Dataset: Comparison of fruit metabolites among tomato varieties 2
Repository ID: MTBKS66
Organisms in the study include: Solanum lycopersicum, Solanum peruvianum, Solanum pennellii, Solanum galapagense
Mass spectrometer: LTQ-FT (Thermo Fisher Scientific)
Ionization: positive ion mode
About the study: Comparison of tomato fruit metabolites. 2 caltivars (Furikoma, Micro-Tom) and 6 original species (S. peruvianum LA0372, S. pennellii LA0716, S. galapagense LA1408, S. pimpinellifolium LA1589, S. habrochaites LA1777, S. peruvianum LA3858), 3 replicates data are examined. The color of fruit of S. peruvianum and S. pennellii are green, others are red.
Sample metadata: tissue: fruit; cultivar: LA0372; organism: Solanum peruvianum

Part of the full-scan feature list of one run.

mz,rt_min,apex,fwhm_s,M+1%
378.035,42.81,5.7e5,19,-
378.036,42.92,5.1e5,10,-
236.184,42.92,8.9e4,70,-
496.340,42.95,4.0e5,19,25
376.038,43.14,5.7e5,17,-
378.035,43.14,5.5e5,12,14
378.035,43.40,5.6e5,40,-
378.036,43.77,5.5e5,14,15
236.184,43.83,8.1e4,10,-
377.042,43.94,8.3e4,27,-
378.035,44.14,5.7e5,30,-
781.559,44.17,2.1e5,171,-
236.184,44.20,9.2e4,43,-
780.556,44.30,4.3e5,171,-
378.035,44.50,5.6e5,33,-
377.042,44.50,8.4e4,44,-
378.036,44.61,5.2e5,8,-
380.034,44.71,1.4e5,8,18
378.035,44.80,5.9e5,13,-
235.181,44.88,6.7e5,166,-
376.038,44.88,6.0e5,106,-
379.039,44.88,8.2e4,25,-
376.038,45.01,6.0e5,225,14
380.033,45.36,1.4e5,11,19
236.184,45.39,9.5e4,53,11
743.545,45.58,9.8e4,179,-
742.541,45.66,2.2e5,184,-
380.034,45.77,1.5e5,10,-
782.570,45.98,5.9e5,231,47
784.579,46.17,7.6e4,163,-
377.042,46.45,8.4e4,73,-
235.181,46.48,6.9e5,164,12
378.035,46.48,5.8e5,130,-
380.033,46.50,1.7e5,82,13
236.185,46.75,8.5e4,8,-
427.394,46.78,9.3e4,39,-
236.184,46.98,9.1e4,17,-
236.184,47.15,8.7e4,7,-
236.184,47.47,8.4e4,9,-
377.042,47.61,8.2e4,46,-
235.181,47.67,6.4e5,9,-
378.035,47.76,5.6e5,54,-
236.184,47.76,9.1e4,12,-
236.184,48.00,9.1e4,30,-
377.042,48.03,8.0e4,41,-
378.036,48.32,5.3e5,9,-
378.036,48.47,5.5e5,7,-
236.184,48.56,9.5e4,86,-
378.035,48.59,5.6e5,39,-
377.042,48.65,7.0e4,11,-
378.035,48.79,5.4e5,11,-
380.033,48.85,1.5e5,9,16
377.042,48.85,8.1e4,18,-
376.038,49.21,5.8e5,70,-
377.042,49.30,9.0e4,72,-
378.036,49.36,5.5e5,14,-
378.036,49.51,5.5e5,7,16
235.181,49.54,7.1e5,111,-
378.036,49.69,5.5e5,7,-
236.184,49.72,8.9e4,9,-
378.036,49.90,5.7e5,7,-
376.038,50.05,5.8e5,22,-
236.184,50.17,9.0e4,22,11
235.181,50.48,7.1e5,58,13
376.039,50.54,5.4e5,13,15
379.039,50.60,8.4e4,71,9
376.038,50.69,5.9e5,29,-
235.181,50.85,6.8e5,7,-
376.038,50.88,5.9e5,43,14
236.184,50.94,8.1e4,9,10
377.042,51.10,8.1e4,38,-
235.181,51.28,6.5e5,34,-
380.033,51.28,1.7e5,265,-
716.569,51.35,1.2e5,44,38
378.035,51.57,5.7e5,23,14
376.038,51.57,5.6e5,25,-
378.035,51.85,5.4e5,8,-
380.034,51.98,1.6e5,7,-
235.181,52.01,7.2e5,52,14
376.038,52.40,6.6e5,52,16
236.184,52.70,8.2e4,13,-
376.038,52.79,5.6e5,22,-
235.181,52.88,6.5e5,14,-
378.036,52.94,5.2e5,7,-
1124.686,52.97,1.5e5,214,-
236.184,53.00,8.4e4,14,-
235.181,53.15,6.3e5,44,-
378.035,53.24,5.1e5,17,-
376.038,53.36,5.1e5,39,-
1123.682,53.36,2.0e5,506,-
236.184,53.39,8.8e4,33,-
794.580,53.55,7.2e4,32,-
236.184,53.61,9.4e4,6,-
235.181,53.67,6.0e5,7,1
378.036,53.73,4.6e5,9,-
376.038,53.77,4.8e5,15,-
235.180,53.80,6.0e5,11,1
380.033,53.80,1.3e5,9,-
235.181,53.98,6.2e5,20,-
376.038,53.98,4.9e5,15,13
377.042,54.10,7.1e4,35,-
378.035,54.22,4.9e5,55,-
376.038,54.25,5.0e5,24,-
236.184,54.25,8.7e4,53,-
235.181,54.34,6.1e5,18,12
378.036,54.44,4.8e5,14,-
235.181,54.60,6.1e5,27,-
376.038,54.60,4.9e5,27,-
714.552,54.76,5.3e5,31,44
376.041,55.02,8.9e5,11,17
235.182,55.02,5.6e5,7,1
380.037,55.02,2.5e5,11,16
609.298,55.02,7.6e4,9,-
540.615,55.05,4.0e5,10,75
376.038,55.08,1.1e6,12,14
235.181,55.08,8.6e5,13,1
610.286,55.08,5.1e5,54,-
380.033,55.08,3.2e5,12,12
236.184,55.08,1.1e5,13,-
308.001,55.13,3.6e5,10,-
378.036,55.15,5.5e5,8,-
308.001,55.20,6.4e5,35,-
309.998,55.20,5.3e5,6,12
309.998,55.30,5.1e5,15,-
308.001,55.71,4.7e5,8,-
309.998,55.79,4.9e5,14,11
235.181,55.79,2.9e5,11,12
308.001,55.96,4.9e5,9,11
309.998,56.04,4.5e5,26,-
308.002,56.17,5.1e5,8,-
311.995,56.17,1.4e5,34,-
610.290,56.27,3.1e5,9,-
309.998,56.30,4.0e5,14,-
308.001,56.42,4.6e5,9,-
235.181,56.42,2.3e5,8,-
309.998,56.58,4.5e5,12,-
235.181,56.60,2.2e5,6,-
308.001,56.63,4.3e5,8,-
235.181,56.80,2.3e5,6,18
235.181,56.86,3.3e5,9,13
265.954,56.86,7.8e4,21,-
810.417,56.91,1.1e6,118,85
309.998,56.91,5.8e5,14,12
378.036,56.91,7.0e4,56,-
267.951,56.93,6.9e4,43,-
